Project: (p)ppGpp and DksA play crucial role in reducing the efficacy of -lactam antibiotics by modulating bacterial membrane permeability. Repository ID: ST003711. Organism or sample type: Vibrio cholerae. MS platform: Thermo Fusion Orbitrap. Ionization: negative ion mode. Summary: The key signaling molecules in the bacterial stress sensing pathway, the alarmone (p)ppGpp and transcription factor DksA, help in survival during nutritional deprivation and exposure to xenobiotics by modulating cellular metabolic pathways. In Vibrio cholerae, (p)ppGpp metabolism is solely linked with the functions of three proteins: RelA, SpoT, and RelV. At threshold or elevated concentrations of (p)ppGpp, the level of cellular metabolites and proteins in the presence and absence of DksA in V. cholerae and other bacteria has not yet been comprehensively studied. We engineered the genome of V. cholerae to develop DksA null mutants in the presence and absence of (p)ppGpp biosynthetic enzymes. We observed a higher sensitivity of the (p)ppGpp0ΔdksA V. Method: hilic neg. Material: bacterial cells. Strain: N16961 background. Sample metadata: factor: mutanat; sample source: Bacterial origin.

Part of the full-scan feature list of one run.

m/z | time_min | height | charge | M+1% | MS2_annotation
836.6753 | 2.00 | 7.8e4 | 3 | 106 |
462.9896 | 2.00 | 7.7e4 | 1 | 40 |
695.3332 | 2.00 | 7.0e4 | 1 | 16 |
329.4830 | 2.00 | 6.2e4 | - | - |
328.4844 | 2.00 | 6.1e4 | - | - |
478.2941 | 2.03 | 2.8e5 | 1 | 26 | LPE 18:1, C23H46NO7P [M-H]-
694.6674 | 2.03 | 6.2e4 | - | - |
745.5031 | 2.03 | 6.2e4 | 1 | 53 |
365.2466 | 2.06 | 1.6e5 | 1 | 19 |
838.0066 | 2.06 | 1.5e5 | 1 | 42 |
80.9747 | 2.06 | 1.1e5 | - | - |
836.0095 | 2.06 | 1.0e5 | 1 | 82 |
94.9903 | 2.06 | 8.4e4 | - | - |
393.2780 | 2.06 | 8.0e4 | 1 | 26 |
838.6722 | 2.06 | 7.3e4 | 3 | 85 |
694.0016 | 2.06 | 6.6e4 | 1 | 26 |
452.2784 | 2.09 | 2.8e5 | 1 | 23 | LPE 16:0, C21H44NO7P [M-H]-
450.2628 | 2.12 | 2.6e5 | 1 | 23 | LPE 16:1, C21H42NO7P [M-H]-
117.0192 | 2.12 | 1.7e5 | - | - |
719.4874 | 2.12 | 1.2e5 | 1 | 45 | PG 32:1, C38H73O10P [M-H]-
116.0351 | 2.12 | 6.8e4 | - | - |
410.2218 | 2.15 | 1.0e5 | - | - |
144.0301 | 2.15 | 9.7e4 | - | - | C5H6NO4-
449.1739 | 2.15 | 7.7e4 | 1 | 28 |
75.0086 | 2.15 | 6.8e4 | - | - |
101.0242 | 2.18 | 1.2e6 | 1 | 4 | C4H5O3-
190.0179 | 2.18 | 1.6e5 | 1 | 7 | C6H8NO4S-
229.1558 | 2.18 | 1.3e5 | 1 | 12 | C11H21N2O3-
325.1845 | 2.18 | 6.8e4 | 1 | 20 |
311.1688 | 2.18 | 6.7e4 | 1 | 15 |
257.0435 | 2.21 | 7.5e5 | 1 | 9 |
360.0718 | 2.21 | 5.1e5 | 1 | 12 | C12H15ClN5O6-
324.0951 | 2.21 | 4.5e5 | 1 | 14 | C12H14N5O6-
293.0548 | 2.21 | 3.4e5 | 1 | 10 |
160.8419 | 2.21 | 2.3e5 | - | - |
298.0700 | 2.21 | 2.2e5 | 1 | 8 |
162.8422 | 2.21 | 9.2e4 | - | - |
184.9858 | 2.21 | 8.7e4 | - | - |
184.8315 | 2.21 | 8.3e4 | - | - |
164.8394 | 2.21 | 7.7e4 | - | - |
134.8945 | 2.24 | 7.0e5 | - | - |
136.8915 | 2.24 | 2.2e5 | - | - |
116.9284 | 2.24 | 1.4e5 | - | - |
258.7643 | 2.24 | 1.0e5 | - | - |
332.6970 | 2.24 | 1.0e5 | - | - |
334.6942 | 2.24 | 9.2e4 | - | - |
182.8345 | 2.24 | 7.7e4 | - | - |
256.7672 | 2.24 | 7.7e4 | - | - |
135.8946 | 2.24 | 7.6e4 | - | - |
164.8360 | 2.24 | 6.5e4 | - | - |
260.7615 | 2.24 | 6.4e4 | - | - |
122.0246 | 2.27 | 1.0e7 | 1 | 6 |
195.9573 | 2.27 | 1.4e5 | - | - |
197.8079 | 2.27 | 1.0e5 | - | - |
133.0505 | 2.27 | 8.8e4 | - | - |
220.0018 | 2.27 | 8.1e4 | - | - |
195.8108 | 2.27 | 7.8e4 | - | - |
171.0078 | 2.30 | 1.8e5 | 1 | 6 | C5H4ClN4O-
366.0944 | 2.30 | 1.4e5 | - | - |
282.8964 | 2.30 | 1.3e5 | 1 | 5 |
320.8703 | 2.30 | 1.0e5 | - | - |
318.8731 | 2.30 | 1.0e5 | - | - |
145.0505 | 2.33 | 1.8e6 | 1 | 6 | C6H9O4-
115.0035 | 2.33 | 8.2e4 | - | - |
127.0399 | 2.33 | 7.9e4 | - | - |
155.0097 | 2.39 | 1.1e6 | 1 | 6 | C5H3N2O4-
399.0794 | 2.39 | 5.1e5 | 1 | 14 |
151.0611 | 2.39 | 1.0e5 | - | - |
89.0242 | 2.42 | 2.6e6 | 1 | 3 |
162.9569 | 2.42 | 7.3e4 | - | - |
333.0941 | 2.45 | 3.3e5 | 1 | 13 | C12H17N2O9-
473.2181 | 2.45 | 2.6e5 | 1 | 25 |
374.2450 | 2.45 | 2.0e5 | 1 | 23 |
434.2661 | 2.45 | 2.0e5 | 1 | 27 |
134.0471 | 2.48 | 2.5e5 | 1 | 8 | C5H4N5-
279.0391 | 2.50 | 6.4e6 | 1 | 10 |
306.0580 | 2.50 | 2.4e5 | 1 | 10 |
230.1035 | 2.50 | 9.7e4 | 1 | 11 | C10H16NO5-
215.1402 | 2.53 | 7.3e4 | - | - |
286.1773 | 2.53 | 6.3e4 | - | - |
274.0935 | 2.62 | 4.7e6 | 1 | 12 | C11H16NO7-
518.1628 | 2.62 | 5.0e5 | 1 | 22 |
310.0700 | 2.62 | 4.6e5 | 1 | 13 | C11H17ClNO7-
289.0678 | 2.62 | 4.2e5 | 1 | 12 |
549.1939 | 2.62 | 3.8e5 | 1 | 25 | C22H33N2O14-
312.0951 | 2.62 | 1.2e5 | 1 | 12 |
348.0259 | 2.62 | 1.1e5 | 1 | 15 |
337.0890 | 2.62 | 7.9e4 | - | - |
208.9638 | 2.65 | 1.2e5 | - | - |
379.1008 | 2.65 | 9.7e4 | 1 | 15 |
136.0281 | 2.65 | 6.9e4 | - | - |
327.0237 | 2.65 | 6.8e4 | 1 | 11 |
135.0311 | 2.68 | 4.8e6 | 1 | 5 | C5H3N4O-
243.0624 | 2.68 | 4.0e6 | 1 | 10 | C9H11N2O6-
303.0835 | 2.68 | 4.1e5 | 1 | 12 |
92.0252 | 2.68 | 6.3e4 | - | - |
218.1034 | 2.71 | 1.2e6 | 1 | 10 | C9H16NO5-
254.0802 | 2.71 | 1.3e5 | - | - |
462.1731 | 2.71 | 6.4e4 | - | - |
152.9957 | 2.74 | 3.9e5 | - | - |
300.1818 | 2.74 | 3.7e5 | 1 | 14 | C15H26NO5-
231.1351 | 2.74 | 2.9e5 | 1 | 12 | C10H19N2O4-
188.0928 | 2.74 | 2.9e5 | - | - | C8H14NO4-
372.1049 | 2.74 | 2.3e5 | - | - | C14H18N3O9-
131.0348 | 2.74 | 2.0e5 | 1 | 6 |
160.0614 | 2.74 | 1.7e5 | - | - |
349.0890 | 2.74 | 1.5e5 | - | - |
197.0092 | 2.74 | 1.5e5 | 1 | 9 |
390.1156 | 2.74 | 1.1e5 | - | - |
161.0454 | 2.74 | 6.8e4 | - | - |
144.0301 | 2.74 | 6.0e4 | - | - |
128.0352 | 2.77 | 4.1e6 | 1 | 5 | C5H6NO3-
146.0457 | 2.77 | 8.9e5 | 1 | 5 |
137.0355 | 2.77 | 8.4e5 | 1 | 6 | C6H5N2O2-
177.0404 | 2.77 | 7.0e5 | 1 | 7 | C6H9O6-
217.1194 | 2.77 | 2.8e5 | 1 | 9 | C9H17N2O4-
283.0685 | 2.77 | 2.8e5 | 1 | 9 |
288.1566 | 2.77 | 2.7e5 | 1 | 12 | C12H22N3O5-
185.0221 | 2.77 | 2.6e5 | 1 | 6 | C4H10O6P-
200.0565 | 2.77 | 2.6e5 | 1 | 8 |
187.0724 | 2.77 | 2.3e5 | - | - |
75.0086 | 2.77 | 2.3e5 | - | - |
258.1460 | 2.77 | 2.3e5 | 1 | 10 | C11H20N3O4-
187.0975 | 2.77 | 2.0e5 | 1 | 10 |
421.1102 | 2.77 | 1.7e5 | 1 | 17 |
87.0086 | 2.77 | 1.6e5 | - | - |
244.1304 | 2.77 | 1.3e5 | 1 | 10 |
187.1088 | 2.77 | 1.0e5 | - | - |
93.0456 | 2.77 | 1.0e5 | - | - |
116.0352 | 2.77 | 9.6e4 | - | - |
485.2730 | 2.77 | 8.9e4 | - | - |
274.1411 | 2.77 | 8.7e4 | - | - |
262.0392 | 2.77 | 8.7e4 | - | - |
132.0301 | 2.77 | 8.6e4 | - | - |
161.0090 | 2.77 | 8.6e4 | - | - | C5H5O6-
201.1245 | 2.77 | 8.3e4 | - | - |
201.9679 | 2.77 | 6.7e4 | - | - |
171.0298 | 2.77 | 6.5e4 | - | - |
211.0014 | 2.77 | 6.4e4 | - | - |
165.0225 | 2.77 | 6.2e4 | - | - |
359.1250 | 2.77 | 6.2e4 | - | - |
105.0192 | 2.80 | 2.1e6 | 1 | 3 | C3H5O4-
215.0674 | 2.80 | 9.2e5 | 1 | 8 | C8H11N2O5-
216.0514 | 2.80 | 3.1e5 | 1 | 10 | C8H10NO6-
159.0298 | 2.80 | 2.0e5 | - | - | C6H7O5-
227.1402 | 2.80 | 1.9e5 | 1 | 13 | C11H19N2O3-
149.0454 | 2.80 | 1.8e5 | 1 | 5 | C5H9O5-
177.0040 | 2.80 | 9.5e4 | - | - |
326.1107 | 2.83 | 4.3e5 | 1 | 15 |
266.0896 | 2.83 | 1.6e5 | 1 | 11 | C10H12N5O4-
214.9600 | 2.83 | 8.6e4 | - | - |
165.0193 | 2.83 | 7.8e4 | - | - |
173.0819 | 2.83 | 7.3e4 | - | - |
358.1985 | 2.83 | 6.7e4 | 1 | 19 |
302.0663 | 2.86 | 5.7e5 | 1 | 10 |
225.0981 | 2.86 | 8.8e4 | - | - | C8H17O7-
209.0667 | 2.86 | 6.7e4 | - | - |
237.0916 | 2.86 | 6.5e4 | - | - |
251.0787 | 2.89 | 4.4e5 | 1 | 10 | Deoxyinosine, C10H12N4O4 [M-H]-
165.0767 | 2.89 | 2.7e5 | 1 | 7 | C6H13O5-
145.0141 | 2.89 | 2.4e5 | 1 | 5 | C5H5O5-
179.0560 | 2.89 | 1.3e5 | - | - |
99.0086 | 2.89 | 9.6e4 | - | - |
117.0192 | 2.92 | 3.6e6 | 1 | 4 | C4H5O4-
450.3590 | 2.92 | 4.1e5 | 1 | 25 |
73.0293 | 2.92 | 3.4e5 | - | - |
422.3278 | 2.95 | 1.7e6 | 1 | 28 |
408.3121 | 2.95 | 3.7e5 | - | - |
398.2833 | 2.95 | 1.5e5 | - | - |
110.0358 | 3.01 | 1.3e6 | 1 | 4 | C4H4N3O-
477.1728 | 3.04 | 7.9e4 | 1 | 25 |
571.1311 | 3.07 | 3.3e5 | 1 | 21 | C20H24ClN8O10-
609.0872 | 3.07 | 9.1e4 | 1 | 21 |
341.0061 | 3.16 | 3.1e5 | 1 | 12 |
279.0390 | 3.21 | 3.9e5 | 1 | 9 |
274.0934 | 3.21 | 1.0e5 | - | - |
162.8390 | 3.21 | 7.8e4 | - | - |
218.1034 | 3.27 | 1.8e5 | 1 | 11 |
414.9388 | 3.27 | 6.2e4 | - | - |
279.0389 | 3.42 | 2.1e5 | 1 | 10 |
243.0625 | 3.42 | 7.1e4 | - | - |
200.0564 | 3.42 | 6.8e4 | - | - | C8H10NO5-
121.0293 | 3.45 | 6.6e4 | - | - |
351.0350 | 3.48 | 2.0e5 | 1 | 12 |
245.0433 | 3.54 | 2.0e6 | 1 | 7 | C6H14O8P-
513.1241 | 3.54 | 6.2e4 | 1 | 19 |
267.0737 | 3.60 | 1.4e7 | 1 | 11 |
303.0503 | 3.60 | 1.7e6 | 1 | 11 | C10H12ClN4O5-
535.1544 | 3.60 | 5.9e5 | 1 | 21 | C20H23N8O10-
365.0506 | 3.60 | 2.8e5 | 1 | 14 |
573.1103 | 3.60 | 2.5e5 | 1 | 22 |
268.0710 | 3.60 | 2.0e5 | 1 | 9 |
573.1281 | 3.60 | 9.4e4 | - | - |
330.0693 | 3.63 | 1.7e5 | 1 | 13 | C10H12N5O8-
244.0828 | 3.66 | 9.5e4 | 1 | 10 |
162.8390 | 3.66 | 7.2e4 | - | - |
150.0420 | 3.83 | 1.6e6 | 1 | 6 | guanine, C5H5N5O [M-H]-
186.0188 | 3.86 | 8.8e4 | 1 | 5 |
133.0154 | 3.86 | 8.4e4 | - | - |
223.9747 | 3.86 | 6.3e4 | 1 | 9 |
